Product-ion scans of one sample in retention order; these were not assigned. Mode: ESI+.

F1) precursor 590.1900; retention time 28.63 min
-----
[573.4067,100.0]
[572.4786,43.4]
[571.5098,21.2]
[555.3700,4.0]
[534.4729,6.3]
[533.4961,8.5]
[531.4727,7.3]
[530.4645,8.9]
[520.3517,3.9]
[515.5043,5.1]
[449.4626,9.8]
[314.3590,3.9]
[313.3134,5.4]
[307.3131,6.3]
[291.3035,3.6]
[273.2651,5.7]
[265.2364,5.0]
[251.2289,5.8]
-----

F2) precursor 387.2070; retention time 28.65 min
-----
[387.2080,66.5]
[349.2159,3.0]
[331.1457,100.0]
[275.0830,26.3]
-----

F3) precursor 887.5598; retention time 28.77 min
-----
[869.7065,4.6]
[645.5717,6.7]
[627.5665,82.3]
[605.5798,48.2]
[603.3322,2.3]
[511.4727,2.4]
[343.2472,2.3]
[341.3633,2.3]
[283.7144,2.1]
[282.9581,100.0]
[264.9810,2.4]
-----

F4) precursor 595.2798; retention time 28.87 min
-----
[578.9127,2.5]
[578.1978,100.0]
[576.6274,3.0]
[539.3288,3.3]
[321.9815,49.3]
[279.1299,5.1]
[239.1805,20.2]
-----

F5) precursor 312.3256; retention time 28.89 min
-----
[295.2346,31.2]
[294.2442,100.0]
[284.2859,5.1]
[277.2784,5.4]
[270.2618,4.4]
[266.2674,3.6]
[265.2896,4.4]
[257.2379,6.0]
[256.2009,19.8]
[255.1174,8.8]
[239.2158,3.2]
[238.2668,4.1]
[228.1653,3.3]
[206.1060,3.7]
[195.1848,3.3]
[192.1451,3.8]
[183.0943,16.7]
[149.0808,3.2]
-----

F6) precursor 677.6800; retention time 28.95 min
-----
[660.4448,3.6]
[659.4907,4.4]
[621.4440,8.3]
[603.4410,2.9]
[340.3164,50.8]
[339.3289,100.0]
[338.3209,51.1]
[323.3901,2.2]
[322.2960,3.7]
[321.2702,3.2]
[184.9723,2.9]
[184.0136,14.8]
-----

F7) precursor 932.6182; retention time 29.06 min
-----
[923.8942,11.2]
[915.8020,9.2]
[914.7853,100.0]
[897.6953,20.7]
[896.6295,18.2]
[873.8627,8.7]
[747.4462,22.4]
[746.5720,15.5]
[691.5138,35.2]
[690.7780,10.3]
[672.6788,9.1]
[635.3639,26.0]
[579.3513,17.1]
[525.3804,30.6]
[413.2278,12.9]
[286.9850,16.7]
[283.1956,9.0]
[255.2185,23.4]
-----

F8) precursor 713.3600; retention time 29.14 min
-----
[697.1534,3.8]
[696.4106,100.0]
[695.7749,39.2]
[694.6462,5.3]
[683.5881,3.9]
[678.4166,2.7]
[677.6920,2.8]
[657.4907,12.9]
[650.3363,15.6]
[615.6019,3.0]
[580.3845,3.4]
[579.4796,84.7]
[578.5075,60.5]
[577.6837,10.0]
[393.2814,3.9]
[339.3362,2.6]
[298.2883,4.4]
[184.1088,3.1]
-----

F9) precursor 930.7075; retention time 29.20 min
-----
[919.6273,15.4]
[916.0735,10.1]
[913.5792,32.7]
[912.6417,100.0]
[907.8097,10.8]
[895.7353,52.2]
[894.6774,11.9]
[878.7866,16.3]
[713.4837,11.2]
[670.6835,35.8]
[669.4768,10.4]
[546.4051,10.1]
[538.5197,10.5]
[309.1996,43.4]
[307.3504,16.5]
[305.2433,18.0]
[299.0193,23.3]
[259.1382,9.8]
-----

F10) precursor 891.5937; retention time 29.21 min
-----
[880.3942,6.4]
[878.7094,12.0]
[874.5425,20.2]
[873.6534,50.7]
[856.7445,19.2]
[855.6325,8.1]
[831.7377,7.0]
[818.4918,6.4]
[706.7541,68.0]
[706.1511,13.6]
[631.6302,100.0]
[629.3237,11.4]
[611.4047,8.5]
[609.6514,11.2]
[607.3265,12.8]
[507.3142,6.8]
[505.2551,8.0]
[298.3058,12.8]
-----

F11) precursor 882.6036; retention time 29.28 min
-----
[873.9142,11.6]
[865.6525,100.0]
[864.5456,83.3]
[852.7567,9.2]
[846.6148,12.7]
[795.5700,41.8]
[784.6595,21.2]
[781.6615,12.3]
[764.4206,11.0]
[654.8660,8.7]
[627.6347,21.6]
[622.6370,37.5]
[621.7433,11.0]
[544.4396,37.2]
[537.6271,12.6]
[321.3706,18.6]
[307.2911,18.9]
[184.1216,23.7]
-----

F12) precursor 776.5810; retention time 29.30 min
-----
[758.5781,86.7]
[592.2272,4.2]
[591.5374,100.0]
[577.5274,12.4]
[183.9863,76.6]
-----

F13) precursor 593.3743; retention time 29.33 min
-----
[585.0054,71.2]
[576.3842,22.4]
[575.4918,100.0]
[574.6572,30.9]
[557.3191,13.2]
[547.4092,34.7]
[537.3339,97.3]
[536.4366,15.8]
[519.4651,12.7]
[459.3988,9.3]
[321.3413,7.2]
[299.2373,10.8]
[298.3203,32.6]
[267.1938,13.2]
[266.1866,13.6]
[265.1949,15.2]
[253.2132,7.9]
[252.1365,7.9]
-----

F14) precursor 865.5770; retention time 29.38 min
-----
[865.5649,51.6]
[848.6337,23.6]
[847.7414,50.7]
[830.5598,6.3]
[829.6891,8.8]
[819.6505,7.8]
[778.6530,7.6]
[767.6157,8.2]
[680.5958,100.0]
[679.6655,13.3]
[654.7244,25.9]
[605.6488,26.8]
[491.5178,10.9]
[309.3031,12.2]
[256.2740,10.2]
[255.1819,41.8]
[228.1881,9.2]
[227.1827,26.1]
-----

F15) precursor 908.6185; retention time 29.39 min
-----
[891.7667,29.8]
[890.8824,35.9]
[890.1554,11.3]
[881.1301,7.5]
[873.6749,20.3]
[817.5855,9.2]
[650.6559,38.9]
[648.5956,100.0]
[647.6003,24.0]
[646.4439,8.4]
[582.6137,9.7]
[571.3439,7.9]
[359.1515,7.6]
[284.0093,7.5]
[283.0261,21.5]
[255.1772,68.2]
[227.1947,50.1]
[184.1511,7.6]
-----

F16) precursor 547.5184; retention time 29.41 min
-----
[531.1545,2.8]
[530.5123,81.1]
[529.5634,3.6]
[512.4929,3.6]
[227.1970,34.3]
[210.1808,100.0]
[209.1846,2.0]
-----

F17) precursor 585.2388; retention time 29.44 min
-----
[568.7951,3.4]
[568.1458,100.0]
[566.4812,2.2]
[529.4279,8.3]
[340.0028,16.7]
[211.1438,24.1]
-----

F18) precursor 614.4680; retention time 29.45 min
-----
[606.2852,7.3]
[597.3970,100.0]
[596.3102,78.5]
[579.4954,30.6]
[578.6180,10.4]
[558.3094,22.5]
[551.6176,7.2]
[513.3891,12.2]
[481.3804,29.2]
[467.4641,10.4]
[417.7546,6.5]
[328.2983,39.9]
[327.3345,62.7]
[287.3099,8.0]
[275.1536,14.8]
[270.3257,16.5]
[269.2504,12.6]
[203.1480,6.8]
-----

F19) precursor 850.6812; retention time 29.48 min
-----
[833.6011,3.1]
[832.6273,22.8]
[749.6963,2.2]
[665.6279,10.9]
[651.5627,24.1]
[605.6829,2.3]
[579.6144,2.7]
[577.6226,6.0]
[551.4957,4.9]
[513.3604,100.0]
[457.2816,7.2]
[183.9882,4.7]
-----

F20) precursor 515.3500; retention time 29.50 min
-----
[459.2926,100.0]
[458.2896,27.3]
[433.3297,2.3]
[415.3187,3.0]
[403.2309,13.0]
[402.2270,10.1]
[270.2791,2.2]
-----

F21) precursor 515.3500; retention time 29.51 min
-----
[459.9652,3.1]
[459.2590,68.2]
[458.3125,100.0]
[457.3497,13.6]
-----

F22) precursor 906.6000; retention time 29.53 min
-----
[889.6356,40.7]
[888.5988,100.0]
[871.5768,7.9]
[870.7020,11.0]
[863.6498,7.4]
[862.7630,6.4]
[860.8091,9.6]
[819.6075,7.9]
[785.5825,11.0]
[734.6301,9.0]
[721.7120,13.0]
[680.7205,7.3]
[674.8336,6.6]
[650.5786,6.7]
[646.6376,29.9]
[633.5247,7.7]
[604.8146,6.7]
[301.1021,7.7]
-----

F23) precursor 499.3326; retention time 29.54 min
-----
[499.3326,67.7]
[443.2700,100.0]
[387.2076,64.4]
[331.1453,9.7]
-----

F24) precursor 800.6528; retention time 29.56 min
-----
[783.6514,6.5]
[782.6425,100.0]
[766.6854,4.6]
[764.5804,9.1]
[659.5935,4.9]
[628.5788,4.1]
[620.4800,4.8]
[615.5939,23.6]
[606.5418,4.3]
[601.5725,4.5]
[580.4349,18.9]
[482.4142,6.9]
[464.3772,10.7]
[463.3221,4.7]
[409.2855,3.3]
[392.2966,4.4]
[194.9378,3.4]
[184.0172,56.5]
-----

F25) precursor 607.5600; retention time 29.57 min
-----
[589.5154,19.6]
[551.3881,44.1]
[533.5266,13.5]
[532.5395,26.7]
[323.2472,10.3]
[322.2671,24.7]
[321.2761,15.1]
[269.2327,8.1]
[268.2429,41.2]
[267.2192,52.9]
[266.2006,94.5]
[265.2097,100.0]
[250.2260,8.9]
[249.2179,10.0]
[248.1988,22.3]
[247.2025,23.2]
[151.0808,8.7]
[135.0348,10.3]
-----

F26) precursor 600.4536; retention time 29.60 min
-----
[591.7308,3.5]
[583.4373,32.8]
[582.4083,31.5]
[544.4525,14.5]
[543.3217,3.5]
[540.2021,4.8]
[513.4070,14.6]
[453.4132,4.4]
[390.3178,4.3]
[368.4537,3.5]
[327.3227,6.7]
[314.2570,61.7]
[313.2604,100.0]
[309.3260,8.4]
[270.2094,7.5]
[269.2198,5.0]
[227.1393,6.6]
[203.2172,4.4]
-----

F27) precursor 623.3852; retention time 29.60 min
-----
[623.3827,4.4]
[567.3227,29.2]
[511.2603,100.0]
[455.1974,53.7]
[399.1353,9.8]
[184.0732,11.9]
-----

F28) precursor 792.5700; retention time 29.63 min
-----
[774.6246,12.6]
[758.6517,3.9]
[651.6053,2.6]
[608.2970,4.2]
[607.5894,100.0]
[606.6271,18.8]
[605.6252,13.9]
[184.0248,7.0]
-----

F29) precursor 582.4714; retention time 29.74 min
-----
[565.4678,8.0]
[564.4880,68.5]
[526.3332,6.7]
[522.5410,2.1]
[508.3607,2.4]
[456.3464,5.6]
[373.3005,60.1]
[372.3088,100.0]
[354.2753,4.1]
[342.3029,3.9]
[316.3091,56.8]
[311.2304,2.9]
[299.3281,2.9]
[298.2902,70.9]
[295.2518,2.1]
[270.2599,2.0]
-----

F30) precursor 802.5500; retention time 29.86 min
-----
[785.5215,41.9]
[784.6343,100.0]
[783.6985,12.5]
[766.5690,5.2]
[729.3472,10.4]
[661.5546,3.8]
[622.4946,4.0]
[621.5468,5.6]
[617.5773,63.2]
[603.5621,61.5]
[581.4262,3.6]
[561.3356,3.0]
[220.1047,39.1]
[219.1076,91.3]
[204.0944,2.8]
[203.0721,6.4]
[185.0146,3.4]
[184.0016,33.1]
-----

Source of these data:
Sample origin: Homo sapiens
Instrument: LTQ Orbitrap Velos
Preparation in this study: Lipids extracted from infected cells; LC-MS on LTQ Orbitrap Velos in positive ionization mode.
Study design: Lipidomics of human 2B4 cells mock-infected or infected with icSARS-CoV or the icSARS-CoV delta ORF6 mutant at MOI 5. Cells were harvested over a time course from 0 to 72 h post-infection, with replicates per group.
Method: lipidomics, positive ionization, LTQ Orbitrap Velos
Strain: 2B4
Material: cells
Treatment: icSARS-CoV infection
Time: 48 h post-infection
Dose: MOI 5
Data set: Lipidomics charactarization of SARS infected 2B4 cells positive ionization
